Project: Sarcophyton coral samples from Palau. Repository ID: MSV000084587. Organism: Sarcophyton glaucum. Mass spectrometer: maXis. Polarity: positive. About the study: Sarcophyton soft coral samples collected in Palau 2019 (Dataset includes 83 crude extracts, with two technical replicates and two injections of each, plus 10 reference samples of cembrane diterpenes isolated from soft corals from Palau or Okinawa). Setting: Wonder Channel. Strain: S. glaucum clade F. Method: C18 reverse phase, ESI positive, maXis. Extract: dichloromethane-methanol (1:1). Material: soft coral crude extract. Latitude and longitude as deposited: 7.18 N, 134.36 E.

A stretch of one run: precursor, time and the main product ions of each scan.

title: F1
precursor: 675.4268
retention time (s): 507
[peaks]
145.0746=0.05
171.0948=0.06
179.0852=0.14
262.2372=0.05
309.1720=0.06
327.1849=0.05
329.2340=0.10
339.1857=0.07
340.1874=0.09
341.2009=0.20
342.2024=0.10
343.2112=0.08
353.1985=0.06
355.1808=0.06
355.2105=0.06
356.1839=0.09
357.1967=0.15
371.1758=0.07
373.1910=0.06
385.1935=0.06
397.1856=0.05
529.5139=0.11
530.5099=0.08
547.5238=0.10
548.5342=0.08
655.4299=0.08
672.4341=0.88
673.4425=1.00
//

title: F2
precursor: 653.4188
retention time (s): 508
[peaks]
84.9942=0.04
109.0718=0.01
121.0735=0.01
147.0921=0.01
301.2045=0.01
309.2084=0.02
323.1896=0.01
325.2017=0.02
337.1597=0.01
339.1825=0.04
339.2450=0.02
340.1893=0.01
341.1976=0.01
353.1665=0.02
353.1984=0.03
354.2033=0.01
355.1807=0.01
367.1797=0.64
368.1825=0.15
369.1906=0.02
399.2065=0.01
650.4169=0.01
651.4105=0.03
651.4830=0.01
653.4180=1.00
//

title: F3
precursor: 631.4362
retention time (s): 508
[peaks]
109.0699=0.06
121.0736=0.06
151.0876=0.09
161.0714=0.05
161.1085=0.12
171.0934=0.08
179.0847=0.41
243.1216=0.06
262.2384=0.23
263.2406=0.08
266.2321=0.06
327.1823=0.06
339.1848=0.06
340.1876=0.06
341.1958=0.15
353.1654=0.06
355.1808=0.12
377.2411=0.10
486.4638=0.31
487.4642=0.14
504.4746=0.33
505.4780=0.06
595.4127=0.12
610.4327=0.08
613.4252=0.10
628.4407=1.00
629.4470=0.72
631.4358=0.23
//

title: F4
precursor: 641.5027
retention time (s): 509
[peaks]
81.0350=0.06
109.0704=0.11
123.0893=0.07
243.1961=0.07
260.2224=0.38
262.2373=0.12
264.2530=0.23
280.2523=0.14
327.2159=0.08
334.2998=0.31
335.3062=0.07
339.1842=0.20
341.1996=0.12
353.1636=0.08
355.1784=0.47
356.1813=0.09
369.1965=0.13
388.1991=0.09
397.1910=0.07
498.4636=0.74
499.4691=0.32
500.4773=0.21
502.4961=0.24
516.4752=1.00
517.4780=0.43
518.4889=0.21
520.5063=0.25
639.4048=0.21
//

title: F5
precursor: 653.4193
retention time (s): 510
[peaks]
84.9949=0.09
95.0529=0.05
133.0737=0.06
135.0887=0.06
147.0930=0.04
149.0740=0.04
257.2343=0.05
285.1733=0.04
295.1596=0.04
301.2002=0.04
313.1672=0.04
325.2007=0.06
338.1839=0.04
339.1826=0.32
339.2435=0.07
340.1891=0.05
341.1983=0.07
353.1982=0.11
367.1782=0.58
368.1840=0.10
369.1931=0.06
399.2077=0.14
400.2149=0.04
544.4691=0.04
591.4048=0.05
650.3785=0.04
651.4188=0.39
653.4175=1.00
//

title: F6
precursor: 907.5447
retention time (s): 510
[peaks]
104.0783=0.02
128.1170=0.01
169.0809=0.02
207.9790=0.03
237.0566=0.02
339.1814=0.02
355.1918=0.02
390.0266=0.01
445.2550=0.03
473.2999=0.02
538.5159=0.03
623.4090=0.03
625.4274=0.03
626.4306=0.02
659.3594=0.07
699.4295=0.01
767.4566=0.02
768.4717=0.02
839.4998=0.02
851.5643=0.04
852.5587=0.01
903.6642=0.02
904.6046=0.03
904.6827=0.02
904.7672=0.01
905.5712=0.06
905.7820=0.02
907.5443=1.00
//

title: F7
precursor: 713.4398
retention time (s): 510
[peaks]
133.0749=0.05
165.0675=0.30
184.0517=0.58
260.2242=0.09
301.1672=0.14
317.2018=0.05
321.1723=0.09
325.2642=0.21
333.1959=0.28
334.2035=0.25
349.2660=0.07
353.1989=0.10
354.2016=0.08
355.2151=0.31
356.2198=0.09
367.1823=0.05
381.1956=0.20
382.2010=0.10
397.1903=0.07
399.2089=0.08
651.4028=0.08
652.4063=0.06
653.4172=0.39
654.4225=0.25
655.4319=0.16
656.4281=0.05
711.4248=0.31
713.4396=1.00
//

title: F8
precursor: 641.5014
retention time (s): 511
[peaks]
95.0526=0.15
109.0711=0.15
165.1405=0.06
260.2222=0.40
261.2191=0.06
262.2376=0.09
264.2534=0.24
280.2508=0.15
309.2061=0.07
325.2032=0.08
327.2193=0.10
334.2993=0.25
339.1838=0.23
341.1976=0.23
355.1788=0.40
356.1865=0.09
357.1937=0.08
498.4639=0.74
499.4679=0.33
500.4794=0.21
501.4821=0.09
502.4948=0.32
516.4745=1.00
517.4776=0.38
518.4882=0.28
519.4917=0.08
520.5074=0.36
639.4029=0.21
//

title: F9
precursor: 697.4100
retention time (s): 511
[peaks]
109.0698=0.02
133.0738=0.04
140.0418=0.02
161.0740=0.02
199.1289=0.02
333.1984=0.02
339.1825=0.04
341.1984=0.04
342.2034=0.02
349.2601=0.04
353.1988=0.52
354.2044=0.07
355.1780=0.02
355.2138=0.04
360.2201=0.02
367.1797=0.80
368.1848=0.18
369.1915=0.05
381.1944=0.05
383.2064=0.02
637.4125=0.04
653.4207=0.06
694.4474=0.05
694.6028=0.03
695.3957=0.03
695.4394=0.04
695.4816=0.04
697.4102=1.00
//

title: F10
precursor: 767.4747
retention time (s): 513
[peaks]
86.0631=0.02
124.9726=0.01
184.0522=1.00
185.0560=0.06
321.3049=0.02
361.2628=0.01
491.2590=0.06
492.2620=0.02
517.2725=0.04
518.2789=0.02
709.5193=0.01
765.4777=0.01
767.4732=0.28
//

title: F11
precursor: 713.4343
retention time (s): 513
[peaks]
147.0905=0.02
165.0681=0.06
184.0523=0.35
321.1701=0.10
322.1751=0.02
325.2629=0.11
326.2670=0.02
333.1947=0.04
334.2029=0.09
335.2068=0.02
353.1972=0.08
355.1780=0.17
355.2143=0.23
356.1877=0.05
367.1779=0.05
381.1955=0.41
382.1987=0.12
399.2074=0.02
609.4270=0.04
610.4355=0.02
651.4053=0.06
652.4146=0.03
653.4159=0.49
654.4197=0.21
655.4304=0.10
656.4401=0.04
711.4274=0.12
713.4242=1.00
//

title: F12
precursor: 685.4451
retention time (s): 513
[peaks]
193.0997=0.06
325.2018=0.05
339.1809=0.10
341.1969=0.05
351.1869=0.07
353.1991=0.38
354.2017=0.12
355.1772=0.28
355.2135=0.15
356.1877=0.38
357.1945=0.19
359.2133=0.07
367.1796=0.12
368.1815=0.15
369.1880=0.06
371.2112=0.10
397.1916=0.08
399.2068=0.90
400.2083=0.25
625.4246=0.09
626.4297=0.05
627.4473=0.06
682.4175=0.23
682.5093=0.07
682.5991=0.30
683.4307=0.91
683.6046=0.11
685.4415=1.00
//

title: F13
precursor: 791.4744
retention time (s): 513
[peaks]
86.0616=0.02
104.0737=0.02
124.9723=0.04
128.1131=0.02
132.0761=0.03
146.9558=0.04
184.0522=1.00
185.0551=0.02
339.1873=0.03
367.1800=0.05
368.1978=0.02
456.3975=0.05
457.4014=0.02
515.2526=0.04
516.2593=0.02
517.2746=0.05
518.2775=0.02
607.5037=0.02
625.4199=0.02
653.4174=0.04
654.4261=0.03
731.5024=0.10
732.5045=0.04
733.5021=0.02
788.5757=0.08
788.6595=0.02
789.5316=0.04
791.4716=0.40
//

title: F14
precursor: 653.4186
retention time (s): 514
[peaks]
81.0340=0.01
84.9939=0.04
95.0511=0.01
135.0902=0.02
147.0894=0.02
165.0678=0.04
230.1719=0.04
248.1852=0.06
299.1868=0.01
323.1879=0.02
325.2070=0.02
328.1578=0.02
331.1820=0.02
333.1939=0.02
337.2015=0.02
339.1840=0.11
339.2424=0.04
341.2001=0.03
353.1585=0.01
353.1981=0.02
355.1761=0.02
367.1797=1.00
368.1814=0.21
369.1863=0.04
370.1969=0.01
651.4107=0.02
651.4291=0.02
653.4196=0.36
//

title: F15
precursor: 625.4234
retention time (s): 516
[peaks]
165.0690=0.01
295.1906=0.01
309.2075=0.03
331.9435=0.02
339.1833=0.56
340.1870=0.14
341.1921=0.03
351.9497=0.01
355.1813=0.01
393.9629=0.03
413.9710=0.02
415.9675=0.01
455.9818=0.03
457.9797=0.01
475.9879=0.03
477.9845=0.05
540.0045=0.13
541.0057=0.03
558.0141=0.04
609.4228=0.02
622.0286=1.00
623.0311=0.26
623.4088=0.06
625.4224=0.67
//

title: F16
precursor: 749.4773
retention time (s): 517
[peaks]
86.0632=0.02
121.0712=0.02
124.9716=0.02
131.0586=0.01
161.1084=0.01
168.0499=0.01
184.0522=1.00
185.0558=0.08
186.0565=0.02
317.1985=0.01
339.1842=0.39
340.1860=0.10
350.2972=0.02
361.2652=0.09
362.2689=0.02
392.2841=0.02
428.3676=0.03
433.2650=0.12
434.2705=0.02
465.2542=0.02
466.2643=0.02
613.5516=0.01
705.4790=0.02
731.4669=0.01
746.6088=0.07
747.4539=0.02
747.6100=0.04
749.4775=0.87
//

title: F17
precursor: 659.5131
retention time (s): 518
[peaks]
109.0715=0.03
179.0848=0.06
245.2120=0.05
262.2387=0.73
263.2419=0.13
278.2321=0.05
292.2547=0.05
296.2446=0.14
339.1828=0.11
340.1886=0.06
341.1988=0.17
342.2025=0.04
350.2975=0.07
353.1653=0.05
355.1799=0.13
356.1821=0.05
357.1981=0.06
486.4622=0.06
487.4703=0.03
498.4595=0.08
516.4740=0.80
517.4781=0.36
518.4797=0.06
534.4858=1.00
535.4885=0.42
536.4941=0.06
656.4369=0.08
657.4385=0.11
//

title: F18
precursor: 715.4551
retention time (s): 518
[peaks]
165.0686=0.02
184.0521=1.00
185.0552=0.06
251.2219=0.02
321.1735=0.02
323.1884=0.02
325.2615=0.12
326.2636=0.02
339.1790=0.02
353.1986=0.03
354.2066=0.02
355.2159=0.17
356.1880=0.03
356.2200=0.04
381.1960=0.07
382.2023=0.02
384.2132=0.02
392.2888=0.02
399.2072=0.02
428.3690=0.02
653.4166=0.12
654.4254=0.06
655.4351=0.35
656.4380=0.15
657.4424=0.03
712.4312=0.07
713.4354=0.19
715.4558=0.68
//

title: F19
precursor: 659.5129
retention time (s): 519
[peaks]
126.0032=0.06
179.0836=0.06
245.2106=0.07
262.2384=0.81
263.2420=0.14
274.2404=0.04
278.2354=0.06
292.2523=0.04
296.2461=0.22
297.2501=0.05
339.1829=0.06
341.1999=0.04
350.2957=0.08
355.1796=0.18
356.1833=0.04
357.1934=0.08
486.4643=0.09
487.4659=0.05
498.4648=0.06
499.4677=0.04
516.4748=0.92
517.4783=0.34
518.4846=0.06
534.4850=1.00
535.4879=0.38
536.4910=0.07
656.4397=0.04
657.4462=0.08
//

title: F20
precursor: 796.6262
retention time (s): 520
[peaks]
104.0757=0.03
124.9713=0.02
184.0524=1.00
185.0551=0.07
339.1835=0.01
517.2766=0.02
793.4902=0.11
793.6570=0.01
794.4948=0.06
794.5917=0.02
796.6247=0.10
//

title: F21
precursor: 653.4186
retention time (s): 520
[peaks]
84.9944=0.09
123.0897=0.02
144.0777=0.03
173.1116=0.02
199.1302=0.03
257.2327=0.03
309.2079=0.03
325.2046=0.03
337.1672=0.03
338.1712=0.03
339.1838=0.18
339.2418=0.06
340.1877=0.03
341.1988=0.04
353.1606=0.05
353.1997=0.07
355.1770=0.04
367.1797=0.71
368.1810=0.18
369.1575=0.28
370.1665=0.03
371.2104=0.03
398.1936=0.03
516.4736=0.03
650.4181=0.04
650.4715=0.02
651.4034=0.08
653.4186=1.00
//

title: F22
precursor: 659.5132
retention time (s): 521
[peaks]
95.0534=0.03
119.0563=0.04
126.0031=0.03
245.2104=0.06
262.2383=0.81
263.2415=0.17
274.2397=0.05
278.2354=0.06
292.2517=0.06
296.2455=0.21
297.2525=0.05
350.2957=0.07
355.1793=0.19
356.1846=0.04
357.1920=0.04
486.4673=0.09
487.4662=0.04
498.4636=0.07
499.4695=0.03
516.4750=0.87
517.4780=0.38
518.4824=0.07
534.4855=1.00
535.4894=0.40
536.4931=0.08
641.5026=0.04
656.4356=0.04
657.4462=0.09
//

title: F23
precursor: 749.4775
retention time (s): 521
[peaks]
86.0607=0.01
121.0745=0.01
124.9727=0.02
147.0911=0.01
184.0522=0.89
185.0561=0.08
186.0556=0.02
203.1593=0.02
285.2067=0.02
307.2878=0.01
339.1831=0.36
340.1864=0.09
355.1815=0.01
361.2646=0.08
392.2882=0.03
433.2661=0.29
434.2690=0.07
435.2719=0.03
465.2571=0.04
613.5566=0.02
705.4926=0.01
731.4705=0.01
746.4955=0.01
746.6096=0.05
747.4591=0.02
747.5109=0.02
747.6091=0.03
749.4768=1.00
//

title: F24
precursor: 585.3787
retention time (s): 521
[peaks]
93.0374=0.03
149.0729=0.06
151.0518=0.14
163.0515=0.30
165.0678=0.43
166.0712=0.07
177.0694=0.21
189.0717=0.07
191.0842=0.08
203.0866=0.29
204.0911=0.05
205.1027=0.08
255.1603=0.06
273.1369=0.04
273.1713=0.18
274.1756=0.05
283.1550=0.21
284.1584=0.03
301.1675=0.44
302.1708=0.13
315.1824=0.06
333.1953=1.00
334.1985=0.23
335.2038=0.04
337.1634=0.05
355.1797=0.41
356.1837=0.11
583.3926=0.60
//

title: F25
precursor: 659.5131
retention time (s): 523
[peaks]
126.0038=0.05
138.0054=0.02
245.2100=0.06
262.2384=0.68
263.2410=0.14
274.2408=0.03
278.2354=0.04
292.2493=0.05
296.2459=0.19
297.2477=0.04
341.1981=0.03
350.2966=0.06
355.1780=0.04
357.1934=0.02
369.1956=0.03
486.4632=0.07
487.4665=0.03
498.4657=0.06
516.4752=0.74
517.4776=0.33
518.4823=0.05
534.4857=1.00
535.4885=0.37
536.4921=0.07
641.5024=0.03
656.4371=0.04
656.5684=0.03
657.4373=0.15
//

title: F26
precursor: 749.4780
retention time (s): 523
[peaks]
81.0353=0.02
124.9735=0.02
184.0521=1.00
185.0555=0.08
269.2130=0.01
307.2888=0.02
330.2635=0.01
339.1834=0.22
340.1846=0.05
359.2503=0.02
361.2660=0.07
362.2672=0.02
392.2886=0.02
428.3669=0.02
431.2481=0.01
433.2673=0.11
434.2659=0.03
449.2539=0.01
465.2564=0.03
611.5389=0.01
613.5565=0.02
705.4998=0.02
731.4731=0.01
746.4978=0.02
746.6093=0.07
747.4622=0.06
747.6085=0.03
749.4772=0.64
//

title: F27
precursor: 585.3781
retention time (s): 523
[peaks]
121.0727=0.04
123.0518=0.03
149.0710=0.04
151.0503=0.13
163.0519=0.25
165.0682=0.48
166.0705=0.06
175.0524=0.05
177.0690=0.23
189.0697=0.05
191.0859=0.07
203.0873=0.23
205.1036=0.10
217.1034=0.04
255.1585=0.06
273.1375=0.06
273.1712=0.19
274.1788=0.04
283.1569=0.20
284.1619=0.06
301.1678=0.50
302.1725=0.11
315.1845=0.03
333.1960=1.00
334.1985=0.27
335.2013=0.04
355.1786=0.08
583.3886=0.15
//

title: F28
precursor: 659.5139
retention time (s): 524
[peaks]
109.0705=0.04
245.2094=0.08
262.2385=0.72
263.2410=0.15
272.2440=0.05
274.2417=0.05
278.2343=0.04
292.2510=0.04
296.2466=0.24
297.2478=0.05
339.1836=0.04
341.1966=0.04
350.2952=0.07
355.1780=0.34
356.1819=0.08
357.1938=0.06
486.4640=0.07
498.4633=0.07
516.4761=0.91
517.4773=0.42
518.4833=0.06
534.4861=1.00
535.4908=0.43
536.4926=0.07
641.5026=0.03
656.4373=0.05
656.5759=0.05
657.4448=0.17
//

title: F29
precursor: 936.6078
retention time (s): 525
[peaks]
355.1791=0.01
566.5494=0.01
625.4194=0.01
628.4469=0.01
793.4941=0.01
879.5910=0.01
933.6030=0.01
934.5873=0.01
936.6061=1.00
//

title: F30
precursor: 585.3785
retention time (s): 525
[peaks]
107.0555=0.04
109.0714=0.04
121.0732=0.04
125.0679=0.04
149.0717=0.06
151.0510=0.15
159.0942=0.04
163.0523=0.23
165.0683=0.38
166.0717=0.06
177.0686=0.19
189.0710=0.08
191.0836=0.08
203.0876=0.26
204.0925=0.04
205.1015=0.07
255.1595=0.06
273.1688=0.16
274.1725=0.04
283.1566=0.22
284.1630=0.05
301.1679=0.43
302.1727=0.10
333.1952=1.00
334.1981=0.15
357.1986=0.04
583.3943=0.05
583.4335=0.04
//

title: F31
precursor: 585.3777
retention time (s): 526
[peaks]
135.0522=0.03
151.0514=0.19
163.0528=0.21
165.0680=0.38
166.0712=0.06
175.0529=0.06
177.0696=0.17
179.0844=0.03
189.0713=0.08
191.0864=0.10
203.0869=0.22
205.1040=0.06
255.1623=0.04
273.1359=0.05
273.1733=0.18
283.1561=0.19
284.1611=0.05
301.1675=0.47
302.1714=0.10
315.1838=0.04
333.1955=1.00
334.1999=0.23
335.2050=0.03
357.1937=0.07
358.1994=0.03
485.3179=0.04
545.3951=0.03
583.4000=0.04
//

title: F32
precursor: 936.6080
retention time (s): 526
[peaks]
104.0769=0.02
107.0562=0.02
133.0754=0.03
184.0537=0.03
187.1283=0.02
229.1432=0.02
283.0055=0.04
321.2984=0.02
339.1809=0.02
355.1804=0.02
451.2469=0.02
473.2971=0.07
545.3904=0.03
546.3961=0.02
566.5515=0.05
567.5493=0.02
568.5441=0.02
625.4196=0.04
627.4381=0.02
655.3917=0.02
681.5875=0.02
879.5942=0.07
880.5848=0.04
932.6293=0.02
933.6018=0.05
933.6982=0.02
934.5818=0.04
936.6093=1.00
//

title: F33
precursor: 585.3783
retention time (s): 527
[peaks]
135.0539=0.05
139.0852=0.05
151.0508=0.19
163.0513=0.32
164.0555=0.04
165.0685=0.48
166.0723=0.06
175.0517=0.04
175.0907=0.04
177.0690=0.22
189.0708=0.11
191.0876=0.11
203.0871=0.26
204.0890=0.06
205.1027=0.09
255.1590=0.06
273.1384=0.07
273.1716=0.20
283.1565=0.21
284.1597=0.06
301.1680=0.48
302.1698=0.09
333.1956=1.00
334.1989=0.25
357.1942=0.11
485.3191=0.04
545.3918=0.05
583.3955=0.04
//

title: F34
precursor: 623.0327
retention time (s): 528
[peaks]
289.9316=0.05
331.9452=0.07
339.1840=0.26
340.1862=0.05
351.9539=0.05
353.9447=0.05
355.1786=0.16
393.9626=0.15
395.9611=0.04
413.9704=0.11
415.9660=0.13
455.9846=0.15
457.9814=0.04
475.9898=0.16
477.9851=0.29
478.9829=0.04
487.3726=0.05
540.0030=0.80
541.0108=0.09
558.0155=0.26
623.0319=1.00
//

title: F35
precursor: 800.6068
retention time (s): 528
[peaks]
86.0622=0.02
104.0761=0.18
132.0746=0.06
175.0857=0.01
178.0848=0.02
184.0520=0.98
185.0567=0.11
186.0556=0.04
294.3030=0.02
317.2027=0.02
325.2059=0.01
413.3028=0.01
428.3704=0.01
466.3208=0.03
495.3008=0.02
499.3545=0.01
527.2991=0.01
796.6312=0.02
797.4903=0.02
797.5667=0.01
797.6259=0.10
798.4780=0.01
798.5408=0.04
798.6089=0.06
800.6074=1.00
//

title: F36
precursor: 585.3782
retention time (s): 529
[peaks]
97.0709=0.04
109.0684=0.06
125.0673=0.07
149.0719=0.07
151.0508=0.21
163.0524=0.31
165.0682=0.52
166.0708=0.08
177.0682=0.22
189.0702=0.06
191.0851=0.10
203.0876=0.33
204.0908=0.07
205.1018=0.11
255.1588=0.09
273.1347=0.06
273.1720=0.18
274.1752=0.05
283.1557=0.25
284.1623=0.08
301.1681=0.51
302.1720=0.10
315.1843=0.07
333.1959=1.00
334.1991=0.26
335.2001=0.06
357.1947=0.06
583.4000=0.09
//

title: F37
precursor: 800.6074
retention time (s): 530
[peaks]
86.0628=0.02
104.0766=0.19
124.9724=0.02
127.1182=0.01
132.0759=0.09
133.0794=0.01
178.0866=0.03
184.0525=0.98
185.0549=0.11
186.0560=0.02
317.1993=0.01
355.2136=0.01
357.2005=0.01
428.3742=0.01
465.2210=0.01
796.6202=0.02
797.5223=0.03
797.6379=0.06
798.5314=0.02
798.6309=0.03
800.6082=1.00
//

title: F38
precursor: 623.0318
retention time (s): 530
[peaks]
125.9635=0.04
289.9314=0.05
297.1923=0.04
331.9429=0.07
333.9391=0.05
339.1847=0.07
351.9507=0.06
355.1791=0.11
393.9629=0.17
395.9608=0.04
413.9718=0.10
415.9658=0.08
455.9832=0.18
457.9811=0.05
475.9904=0.23
477.9861=0.29
478.9905=0.05
540.0056=0.81
541.0038=0.11
558.0136=0.27
621.4128=0.04
623.0318=1.00
//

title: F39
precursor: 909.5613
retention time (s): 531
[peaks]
104.0765=0.01
132.0732=0.01
184.0527=0.01
207.9803=0.01
313.2646=0.01
314.2667=0.01
329.1532=0.01
339.1846=0.01
347.0845=0.01
353.1540=0.01
355.1815=0.01
373.1939=0.01
405.1346=0.01
445.2605=0.01
468.3475=0.01
653.3160=0.03
654.3110=0.01
655.3383=0.01
659.3636=0.07
660.3704=0.03
661.3644=0.01
683.5194=0.01
747.5043=0.01
825.5558=0.01
851.5591=0.03
906.6000=0.01
907.7790=0.01
909.5607=1.00
//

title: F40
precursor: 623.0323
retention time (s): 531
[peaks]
84.9951=0.04
269.9208=0.04
287.9361=0.05
289.9301=0.05
331.9447=0.07
339.1837=0.13
351.9495=0.05
355.1781=0.06
369.1931=0.04
371.2111=0.07
393.9660=0.17
413.9737=0.08
415.9638=0.10
455.9830=0.15
457.9764=0.07
475.9879=0.18
476.9942=0.04
477.9860=0.31
540.0039=0.82
541.0046=0.10
558.0151=0.28
621.4249=0.05
623.0313=1.00
//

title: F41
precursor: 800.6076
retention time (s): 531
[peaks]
86.0632=0.01
104.0762=0.20
105.0811=0.01
124.9707=0.02
132.0755=0.09
178.0862=0.02
184.0522=1.00
185.0551=0.11
186.0588=0.01
357.1942=0.03
428.3655=0.01
544.3618=0.01
796.6278=0.01
797.5287=0.02
797.6327=0.08
798.5003=0.02
798.5379=0.02
798.6125=0.05
800.6075=1.00
//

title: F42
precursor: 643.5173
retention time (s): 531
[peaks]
105.0406=0.05
123.0879=0.06
262.2391=0.65
263.2418=0.19
264.2538=0.30
265.2565=0.06
280.2505=0.35
281.2542=0.07
327.2181=0.06
339.1855=0.12
341.2009=0.16
355.1806=0.07
357.1981=0.05
359.2091=0.05
500.4799=1.00
501.4845=0.38
502.4958=0.36
503.4971=0.13
516.4808=0.05
518.4901=0.98
519.4928=0.42
520.5037=0.44
521.5082=0.10
522.5166=0.11
625.5144=0.05
640.5146=0.14
641.4283=0.17
641.5292=0.11
//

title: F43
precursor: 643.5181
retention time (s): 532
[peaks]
109.0699=0.03
126.0035=0.03
133.0750=0.04
135.0905=0.03
245.2126=0.04
256.2503=0.03
262.2382=0.62
263.2432=0.14
264.2536=0.15
280.2502=0.23
281.2538=0.06
334.2996=0.05
339.1837=0.04
341.1981=0.04
357.1941=0.03
500.4794=0.96
501.4825=0.37
502.4918=0.18
503.4991=0.04
518.4900=1.00
519.4935=0.41
520.5023=0.20
521.5073=0.04
522.5225=0.04
625.5068=0.05
640.5184=0.05
641.4240=0.08
641.5212=0.03
//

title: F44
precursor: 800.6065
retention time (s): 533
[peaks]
86.0626=0.02
104.0764=0.20
105.0793=0.02
124.9720=0.02
132.0761=0.08
178.0887=0.02
184.0522=0.93
185.0549=0.13
186.0552=0.02
189.0677=0.01
333.2352=0.01
518.4943=0.01
544.3634=0.02
738.5463=0.01
796.6107=0.01
797.4890=0.01
797.6342=0.06
798.5400=0.03
798.6005=0.02
798.6406=0.04
800.6066=1.00
//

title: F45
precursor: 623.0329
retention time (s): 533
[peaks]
262.2357=0.05
287.9339=0.04
289.9320=0.05
331.9421=0.07
339.1824=0.09
351.9492=0.05
355.1786=0.04
371.2107=0.26
372.2128=0.08
391.9695=0.04
393.9616=0.18
413.9759=0.07
415.9657=0.13
455.9821=0.16
457.9777=0.05
475.9909=0.19
477.9850=0.30
540.0044=0.74
541.0059=0.08
558.0151=0.25
621.4227=0.06
623.0323=1.00
//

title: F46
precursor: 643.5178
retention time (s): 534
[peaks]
81.0355=0.02
83.0513=0.02
91.0205=0.02
95.0530=0.04
97.0686=0.02
105.0388=0.02
109.0711=0.02
119.0564=0.02
121.0729=0.02
126.0033=0.03
133.0751=0.03
245.2106=0.04
256.2482=0.04
262.2383=0.68
263.2416=0.15
264.2507=0.03
280.2502=0.25
281.2534=0.05
334.3002=0.04
500.4791=0.98
501.4821=0.38
502.4883=0.08
518.4897=1.00
519.4931=0.37
520.4990=0.09
625.5054=0.05
626.5084=0.02
641.4300=0.02
//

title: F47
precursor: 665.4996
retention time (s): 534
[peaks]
101.9401=0.03
129.9760=0.15
147.9883=0.86
165.0676=0.03
203.0866=0.07
282.2675=0.05
300.2768=0.13
301.2786=0.02
321.1714=0.07
333.1964=0.06
357.1006=0.03
381.1964=0.18
382.2052=0.04
389.1246=0.03
500.4786=0.04
538.5167=0.49
539.5215=0.16
540.4727=0.85
541.4773=0.37
542.4818=0.08
558.4845=0.84
559.4877=0.37
560.4897=0.08
605.3941=0.03
607.4150=0.05
662.4504=0.04
663.4564=0.06
665.4983=1.00
//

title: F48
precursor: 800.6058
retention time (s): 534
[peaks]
86.0632=0.02
104.0762=0.17
105.0793=0.01
124.9721=0.01
132.0748=0.09
133.0760=0.01
178.0865=0.02
184.0523=0.83
185.0559=0.08
186.0565=0.02
267.1960=0.01
333.2314=0.02
334.2361=0.01
359.2466=0.01
472.3590=0.01
796.6218=0.01
797.4622=0.01
797.5176=0.02
797.6320=0.08
798.5401=0.02
798.6379=0.03
800.6071=1.00
//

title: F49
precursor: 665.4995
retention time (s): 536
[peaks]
129.9754=0.16
147.9886=0.83
148.9934=0.02
203.0874=0.08
282.2676=0.03
300.2780=0.11
301.2798=0.03
329.1040=0.07
333.1941=0.08
334.2025=0.02
357.1007=0.06
373.2306=0.04
381.1957=0.09
382.2011=0.03
389.1275=0.02
500.4813=0.02
518.4919=0.02
538.5168=0.44
539.5195=0.14
540.4724=0.88
541.4758=0.33
542.4781=0.07
558.4837=0.90
559.4869=0.38
560.4910=0.07
607.4154=0.05
663.4506=0.03
665.4984=1.00
//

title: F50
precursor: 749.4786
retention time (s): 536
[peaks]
121.0724=0.02
133.0760=0.02
147.0912=0.02
184.0522=0.77
185.0548=0.06
294.2994=0.01
307.2891=0.01
330.2726=0.01
339.1830=0.17
340.1834=0.04
359.2483=0.06
361.2639=0.06
362.2739=0.01
392.2870=0.01
428.3676=0.03
433.2667=0.17
434.2701=0.06
435.2731=0.02
509.1798=0.02
613.5599=0.03
687.4786=0.04
688.4854=0.03
689.4914=0.02
731.4666=0.01
746.6060=0.07
747.4807=0.01
747.6089=0.03
749.4766=1.00
//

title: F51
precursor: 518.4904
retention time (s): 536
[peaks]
81.0354=0.03
83.0499=0.03
91.0210=0.03
93.0367=0.05
95.0529=0.09
96.0505=0.03
97.0701=0.05
105.0383=0.03
109.0678=0.07
119.0563=0.08
121.0729=0.05
133.0750=0.05
245.2128=0.04
256.2465=0.05
262.2375=0.13
263.2417=0.04
280.2504=0.44
281.2525=0.09
334.2996=0.10
347.1726=0.03
481.2814=0.03
500.4787=1.00
501.4824=0.40
502.4916=0.08
515.3518=0.03
515.4394=0.04
516.4434=0.05
518.4905=0.43
//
